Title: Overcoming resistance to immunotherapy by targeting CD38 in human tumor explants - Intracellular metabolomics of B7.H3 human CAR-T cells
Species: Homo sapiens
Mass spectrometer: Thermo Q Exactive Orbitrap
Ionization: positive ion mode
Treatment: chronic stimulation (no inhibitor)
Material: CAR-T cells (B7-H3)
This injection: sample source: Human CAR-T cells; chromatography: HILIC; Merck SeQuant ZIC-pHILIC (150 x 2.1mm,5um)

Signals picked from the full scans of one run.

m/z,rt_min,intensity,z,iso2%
116.066,7.41,1.5e6,-,-
158.093,7.41,1.1e6,-,-
122.049,7.41,8.5e5,-,-
160.097,7.41,6.4e5,-,-
116.037,7.41,6.1e5,-,-
381.137,7.41,6.1e5,-,-
116.078,7.41,3.9e5,-,-
90.092,7.41,2.6e5,-,-
324.092,7.41,2.3e5,-,-
296.149,7.41,2.3e5,-,-
184.061,7.43,1.8e6,-,-
122.088,7.43,1.5e6,-,-
208.075,7.43,6.5e5,-,-
122.099,7.43,4.2e5,-,-
290.269,7.43,3.0e5,-,-
212.075,7.43,2.4e5,-,-
378.154,7.45,1.1e6,-,-
269.125,7.45,4.5e5,-,-
253.046,7.45,4.4e5,-,-
384.153,7.47,1.3e6,-,-
378.140,7.47,1.1e6,-,-
372.140,7.47,8.6e5,-,-
382.135,7.47,4.9e5,-,-
289.055,7.47,2.9e5,-,-
211.072,7.49,2.3e6,-,-
203.066,7.49,6.0e5,-,-
239.066,7.49,5.9e5,-,-
295.033,7.49,3.7e5,-,-
122.049,7.49,2.9e5,-,-
351.066,7.49,2.7e5,-,-
116.038,7.49,2.3e5,-,-
278.076,7.51,6.7e5,-,-
189.124,7.51,4.5e5,-,-
193.061,7.51,4.4e5,-,-
237.196,7.51,3.0e5,-,-
202.071,7.53,1.2e6,-,-
113.035,7.53,4.4e5,-,-
349.039,7.53,3.0e5,-,-
279.071,7.53,2.3e5,-,-
115.039,7.55,2.3e6,1,-
